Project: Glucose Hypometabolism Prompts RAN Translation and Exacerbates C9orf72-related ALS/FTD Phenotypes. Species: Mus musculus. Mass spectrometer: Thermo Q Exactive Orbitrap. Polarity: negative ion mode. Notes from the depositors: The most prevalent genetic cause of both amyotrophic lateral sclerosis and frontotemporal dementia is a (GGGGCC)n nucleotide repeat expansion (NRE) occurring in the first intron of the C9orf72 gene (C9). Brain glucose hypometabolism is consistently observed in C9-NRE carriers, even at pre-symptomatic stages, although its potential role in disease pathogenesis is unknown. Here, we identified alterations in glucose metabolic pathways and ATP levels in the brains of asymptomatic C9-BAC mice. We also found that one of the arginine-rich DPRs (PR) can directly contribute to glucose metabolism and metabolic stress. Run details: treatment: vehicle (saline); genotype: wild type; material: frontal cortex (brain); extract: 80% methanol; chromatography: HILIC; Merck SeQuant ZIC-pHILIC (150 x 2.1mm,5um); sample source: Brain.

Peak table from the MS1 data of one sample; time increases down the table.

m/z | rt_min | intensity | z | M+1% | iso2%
443.163 | 7.75 | 6.4e4 | - | - | -
293.997 | 7.75 | 4.2e4 | - | - | -
163.025 | 7.75 | 3.8e4 | - | - | -
199.037 | 7.75 | 3.5e4 | - | - | -
673.283 | 7.75 | 3.0e4 | - | - | -
631.214 | 7.75 | 2.9e4 | - | - | -
815.379 | 7.75 | 2.8e4 | - | - | -
474.198 | 7.75 | 2.6e4 | - | - | -
571.192 | 7.75 | 2.6e4 | - | - | -
301.066 | 7.75 | 2.3e4 | - | - | -
264.107 | 7.77 | 2.8e5 | - | - | -
377.106 | 7.77 | 1.8e5 | 1 | 13 | -
395.116 | 7.77 | 1.5e5 | 1 | 13 | -
347.154 | 7.77 | 1.4e5 | - | - | -
204.086 | 7.77 | 1.1e5 | - | - | -
114.031 | 7.77 | 8.2e4 | - | - | -
100.051 | 7.77 | 8.0e4 | - | - | -
249.095 | 7.77 | 6.0e4 | - | - | -
320.062 | 7.77 | 4.9e4 | - | - | -
413.127 | 7.77 | 4.0e4 | - | - | -
267.082 | 7.77 | 3.1e4 | - | - | -
429.156 | 7.77 | 3.1e4 | - | - | -
877.381 | 7.77 | 3.1e4 | - | - | -
132.054 | 7.77 | 2.6e4 | - | - | -
332.132 | 7.77 | 2.6e4 | - | - | -
445.160 | 7.77 | 2.4e4 | - | - | -
220.105 | 7.77 | 2.4e4 | - | - | -
71.025 | 7.79 | 2.5e5 | - | - | -
549.210 | 7.79 | 1.7e5 | 1 | 23 | -
216.013 | 7.79 | 9.0e4 | - | - | -
335.154 | 7.79 | 7.3e4 | - | - | -
217.083 | 7.79 | 5.1e4 | - | - | -
695.266 | 7.79 | 4.8e4 | - | - | -
141.030 | 7.79 | 4.5e4 | - | - | -
338.109 | 7.79 | 4.4e4 | - | - | -
671.305 | 7.79 | 3.4e4 | - | - | -
421.099 | 7.79 | 3.3e4 | - | - | -
361.125 | 7.79 | 3.2e4 | - | - | -
215.128 | 7.79 | 2.9e4 | - | - | -
192.001 | 7.79 | 2.7e4 | - | - | -
384.028 | 7.79 | 2.7e4 | - | - | -
238.108 | 7.79 | 2.5e4 | - | - | -
150.042 | 7.79 | 2.5e4 | - | - | -
505.163 | 7.79 | 2.4e4 | - | - | -
87.045 | 7.79 | 2.2e4 | - | - | -
345.113 | 7.81 | 3.2e5 | 1 | 9 | -
407.175 | 7.81 | 1.5e5 | - | - | -
489.190 | 7.81 | 1.4e5 | - | - | -
611.284 | 7.81 | 1.0e5 | 1 | 19 | -
146.082 | 7.81 | 9.9e4 | - | - | -
367.014 | 7.81 | 9.5e4 | - | - | -
289.037 | 7.81 | 9.3e4 | - | - | -
213.004 | 7.81 | 5.4e4 | - | - | -
169.087 | 7.81 | 4.7e4 | - | - | -
693.286 | 7.81 | 4.5e4 | - | - | -
777.269 | 7.81 | 2.4e4 | - | - | -
192.998 | 7.83 | 1.4e5 | - | - | -
290.983 | 7.83 | 1.3e5 | - | - | -
427.116 | 7.83 | 1.2e5 | - | - | -
128.071 | 7.83 | 1.0e5 | - | - | -
385.024 | 7.83 | 9.7e4 | - | - | -
350.179 | 7.83 | 4.9e4 | - | - | -
124.004 | 7.85 | 7.8e4 | - | - | -
391.139 | 7.85 | 7.4e4 | - | - | -
135.027 | 7.85 | 7.2e4 | - | - | -
143.046 | 7.85 | 6.2e4 | - | - | -
233.077 | 7.87 | 1.3e5 | - | - | -
323.132 | 7.87 | 8.8e4 | - | - | -
272.972 | 7.87 | 6.7e4 | - | - | -
186.974 | 7.89 | 2.4e5 | - | - | -
247.013 | 7.89 | 2.1e5 | - | - | -
289.985 | 7.89 | 1.8e5 | - | - | -
186.054 | 7.89 | 1.0e5 | - | - | -
187.056 | 7.89 | 8.4e4 | - | - | -
187.001 | 7.89 | 7.8e4 | - | - | -
217.011 | 7.89 | 6.7e4 | - | - | -
186.111 | 7.89 | 4.5e4 | - | - | -
293.033 | 7.91 | 2.8e5 | - | - | -
298.989 | 7.91 | 1.2e5 | - | - | -
211.008 | 7.91 | 1.0e5 | - | - | -
222.011 | 7.91 | 9.5e4 | - | - | -
925.707 | 7.93 | 1.6e5 | - | - | -
114.024 | 7.95 | 1.8e5 | - | - | -
277.024 | 7.95 | 7.9e4 | - | - | -
300.111 | 7.95 | 5.4e4 | - | - | -
126.998 | 7.97 | 1.7e5 | - | - | -
185.012 | 7.97 | 1.7e5 | - | - | -
216.013 | 7.97 | 9.0e4 | - | - | -
112.999 | 7.99 | 2.5e5 | - | - | -
269.979 | 7.99 | 2.3e5 | - | - | -
122.025 | 7.99 | 1.6e5 | - | - | -
187.111 | 7.99 | 1.4e5 | - | - | -
133.031 | 7.99 | 1.0e5 | - | - | -
310.114 | 7.99 | 9.7e4 | - | - | -
271.975 | 7.99 | 9.4e4 | - | - | -
299.006 | 7.99 | 8.6e4 | - | - | -
280.067 | 8.01 | 1.5e5 | - | - | -
262.989 | 8.01 | 1.3e5 | - | - | -
172.031 | 8.01 | 1.1e5 | - | - | -
177.957 | 8.01 | 1.0e5 | - | - | -
